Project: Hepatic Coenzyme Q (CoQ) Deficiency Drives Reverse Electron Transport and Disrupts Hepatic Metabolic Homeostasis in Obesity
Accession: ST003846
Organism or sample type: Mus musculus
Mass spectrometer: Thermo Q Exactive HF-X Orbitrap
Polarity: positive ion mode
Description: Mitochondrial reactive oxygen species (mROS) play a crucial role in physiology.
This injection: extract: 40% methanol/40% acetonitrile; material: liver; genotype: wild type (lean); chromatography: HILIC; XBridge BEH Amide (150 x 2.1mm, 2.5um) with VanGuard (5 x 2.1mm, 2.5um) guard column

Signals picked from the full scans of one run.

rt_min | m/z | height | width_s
2.04 | 182.026 | 2.3e4 | 15
2.04 | 449.337 | 2.0e4 | 41
2.04 | 278.908 | 1.9e4 | 14
2.06 | 284.207 | 8.2e4 | 41
2.06 | 185.959 | 7.2e4 | 24
2.06 | 320.918 | 3.4e4 | 17
2.06 | 162.969 | 2.0e4 | 42
2.06 | 281.952 | 2.0e4 | 34
2.08 | 268.998 | 9.6e4 | 40
2.08 | 181.974 | 2.2e4 | 22
2.08 | 141.139 | 1.9e4 | 39
2.08 | 223.008 | 1.9e4 | 15
2.08 | 170.129 | 1.8e4 | 48
2.10 | 268.893 | 4.7e4 | 16
2.10 | 368.946 | 2.2e4 | 16
2.10 | 350.896 | 1.8e4 | 12
2.13 | 220.971 | 1.8e5 | 22
2.13 | 204.940 | 1.2e5 | 19
2.13 | 302.974 | 9.7e4 | 23
2.13 | 162.929 | 5.7e4 | 20
2.13 | 253.176 | 4.1e4 | 23
2.13 | 187.957 | 3.4e4 | 30
2.13 | 286.918 | 2.6e4 | 12
2.13 | 192.888 | 2.6e4 | 15
2.13 | 402.921 | 1.9e4 | 14
2.13 | 282.014 | 1.9e4 | 16
2.15 | 138.968 | 1.7e5 | 24
2.15 | 162.009 | 1.3e5 | 14
2.15 | 131.962 | 1.0e5 | 26
2.15 | 274.201 | 7.5e4 | 7
2.15 | 210.899 | 5.6e4 | 16
2.15 | 164.007 | 5.4e4 | 15
2.15 | 274.975 | 4.8e4 | 98
2.15 | 250.941 | 4.5e4 | 14
2.15 | 145.979 | 4.2e4 | 14
2.15 | 362.929 | 4.1e4 | 20
2.15 | 252.940 | 3.9e4 | 19
2.15 | 247.004 | 3.5e4 | 20
2.15 | 288.916 | 3.5e4 | 14
2.15 | 187.999 | 2.8e4 | 20
2.15 | 265.887 | 2.2e4 | 8
2.15 | 147.977 | 2.0e4 | 16
2.15 | 137.984 | 2.0e4 | 17
2.15 | 198.951 | 2.0e4 | 39
2.17 | 181.033 | 1.4e5 | 5
2.17 | 240.181 | 9.8e4 | 24
2.17 | 202.922 | 8.4e4 | 16
2.17 | 96.958 | 5.1e4 | 19
2.17 | 386.890 | 2.0e4 | 12
2.17 | 202.994 | 2.0e4 | 44
2.17 | 238.915 | 1.9e4 | 15
2.17 | 113.071 | 1.8e4 | 7
2.20 | 267.968 | 4.1e4 | 13
2.20 | 424.306 | 2.7e4 | 7
2.22 | 280.202 | 4.7e4 | 9
2.22 | 431.277 | 2.5e4 | 5
2.24 | 514.301 | 1.3e5 | 5
2.24 | 416.112 | 5.3e4 | 11
2.24 | 202.004 | 4.8e4 | 6
2.24 | 202.108 | 2.9e4 | 5
2.24 | 86.061 | 2.6e4 | 8
2.24 | 167.093 | 2.3e4 | 5
2.24 | 148.982 | 2.1e4 | 8
2.26 | 154.098 | 1.9e5 | 6
2.26 | 262.993 | 6.1e4 | 9
2.26 | 365.157 | 5.4e4 | 44
2.26 | 81.045 | 5.2e4 | 6
2.26 | 172.040 | 5.1e4 | 5
2.26 | 204.951 | 4.6e4 | 9
2.26 | 99.056 | 4.2e4 | 5
2.26 | 156.113 | 2.9e4 | 48
2.26 | 115.123 | 1.8e4 | 37
2.28 | 458.095 | 2.2e5 | 6
2.28 | 277.105 | 1.7e5 | 49
2.28 | 159.019 | 1.5e5 | 5
2.28 | 393.209 | 1.1e5 | 36
2.28 | 178.123 | 1.0e5 | 33
2.28 | 180.990 | 9.1e4 | 9
2.28 | 140.013 | 8.7e4 | 8
2.28 | 121.072 | 7.7e4 | 5
2.28 | 316.997 | 5.7e4 | 8
2.28 | 218.007 | 5.3e4 | 6
2.28 | 534.082 | 4.2e4 | 6
2.28 | 184.057 | 4.1e4 | 5
2.28 | 512.100 | 3.7e4 | 8
2.28 | 265.116 | 3.3e4 | 16
2.28 | 98.987 | 3.1e4 | 5
2.28 | 218.045 | 2.5e4 | 5
2.28 | 174.149 | 2.5e4 | 9
2.28 | 540.099 | 2.3e4 | 5
2.28 | 220.089 | 2.2e4 | 27
2.28 | 220.003 | 2.0e4 | 5
2.28 | 452.088 | 2.0e4 | 5
2.30 | 218.139 | 8.3e4 | 9
2.30 | 138.979 | 4.8e4 | 9
2.30 | 99.532 | 4.2e4 | 84
2.30 | 181.001 | 4.2e4 | 6
2.30 | 165.139 | 3.7e4 | 46
2.30 | 182.026 | 2.3e4 | 17
2.30 | 220.181 | 2.2e4 | 40
2.30 | 399.000 | 1.8e4 | 6
2.33 | 252.079 | 1.3e5 | 9
2.33 | 324.846 | 6.7e4 | 26
2.33 | 322.847 | 5.2e4 | 26
2.33 | 305.942 | 2.8e4 | 25
2.33 | 413.266 | 2.6e4 | 40
2.33 | 188.176 | 2.5e4 | 38
2.33 | 326.844 | 2.4e4 | 33
2.33 | 174.113 | 1.8e4 | 7
2.35 | 203.035 | 6.7e4 | 7
2.35 | 139.037 | 6.4e4 | 5
2.35 | 256.070 | 5.6e4 | 52
2.35 | 301.141 | 4.9e4 | 46
2.35 | 303.945 | 2.4e4 | 12
2.35 | 132.987 | 2.3e4 | 8
2.35 | 242.054 | 2.3e4 | 25
2.37 | 162.009 | 1.4e5 | 9
2.37 | 426.321 | 1.1e5 | 8
2.37 | 267.968 | 1.0e5 | 9
2.37 | 269.966 | 8.6e4 | 9
2.37 | 164.007 | 6.0e4 | 9
2.37 | 250.941 | 5.5e4 | 9
2.37 | 252.940 | 5.1e4 | 9
2.37 | 152.949 | 3.8e4 | 23
2.37 | 194.886 | 2.6e4 | 12
2.37 | 147.978 | 2.0e4 | 10
2.39 | 145.986 | 2.5e5 | 12
2.39 | 123.965 | 2.1e5 | 12
2.39 | 430.126 | 1.5e5 | 7
2.39 | 138.968 | 1.4e5 | 17
2.39 | 237.911 | 1.0e5 | 10
2.39 | 274.941 | 7.2e4 | 12
2.39 | 210.899 | 6.2e4 | 9
2.39 | 162.929 | 5.7e4 | 10
2.39 | 276.940 | 5.7e4 | 13
2.39 | 133.960 | 5.6e4 | 10
2.39 | 212.897 | 5.0e4 | 10
2.39 | 144.928 | 4.8e4 | 31
2.39 | 96.958 | 4.2e4 | 12
2.39 | 326.935 | 2.9e4 | 13
2.39 | 271.964 | 2.6e4 | 7
2.39 | 177.981 | 2.4e4 | 42
2.39 | 452.108 | 2.2e4 | 8
2.39 | 145.014 | 2.0e4 | 8
2.39 | 171.993 | 1.9e4 | 23
2.42 | 233.079 | 1.3e5 | 52
2.42 | 268.998 | 1.1e5 | 21
2.42 | 420.971 | 6.1e4 | 22
2.42 | 286.943 | 6.0e4 | 13
2.42 | 168.946 | 5.0e4 | 10
2.42 | 240.056 | 4.3e4 | 35
2.42 | 362.929 | 4.0e4 | 13
2.42 | 378.960 | 3.7e4 | 13
2.42 | 310.904 | 3.6e4 | 13
2.42 | 241.050 | 3.2e4 | 131
2.42 | 282.168 | 3.0e4 | 5
2.42 | 280.954 | 2.7e4 | 43
2.42 | 162.993 | 2.3e4 | 24
2.42 | 274.910 | 2.2e4 | 12
2.44 | 220.971 | 1.8e5 | 13
2.44 | 244.932 | 8.4e4 | 12
2.44 | 296.957 | 6.4e4 | 12
2.44 | 288.916 | 4.5e4 | 8
2.44 | 179.995 | 4.4e4 | 17
2.44 | 286.918 | 3.1e4 | 8
2.44 | 320.918 | 2.5e4 | 9
2.44 | 179.064 | 2.5e4 | 37
2.44 | 223.009 | 2.1e4 | 13
2.46 | 226.988 | 3.3e4 | 14
2.46 | 238.063 | 2.9e4 | 11
2.46 | 213.970 | 1.9e4 | 14
2.48 | 201.027 | 4.6e4 | 140
2.48 | 222.114 | 2.3e4 | 10
2.50 | 238.937 | 4.8e4 | 15
2.50 | 220.888 | 3.2e4 | 6
2.50 | 162.006 | 3.0e4 | 139
2.50 | 188.092 | 2.5e4 | 6
2.50 | 262.898 | 2.3e4 | 8
2.50 | 182.026 | 2.2e4 | 28
2.50 | 154.134 | 2.1e4 | 39
2.50 | 238.854 | 1.8e4 | 6
2.50 | 286.860 | 1.8e4 | 5
2.52 | 120.081 | 5.1e4 | 36
2.52 | 393.297 | 3.8e4 | 41
2.52 | 196.927 | 3.5e4 | 11
2.52 | 137.059 | 2.9e4 | 8
2.52 | 129.052 | 2.3e4 | 17
2.52 | 215.126 | 1.8e4 | 39
2.52 | 168.150 | 1.8e4 | 34
2.52 | 244.043 | 1.8e4 | 22
2.54 | 137.107 | 1.7e5 | 45
2.54 | 148.043 | 1.2e5 | 8
2.54 | 247.042 | 1.0e5 | 15
2.54 | 335.125 | 3.8e4 | 42
2.54 | 380.256 | 3.7e4 | 8
2.54 | 179.064 | 2.3e4 | 8
2.54 | 194.079 | 2.1e4 | 28
2.54 | 155.950 | 2.0e4 | 13
2.54 | 240.934 | 1.9e4 | 16
2.54 | 114.924 | 1.9e4 | 9
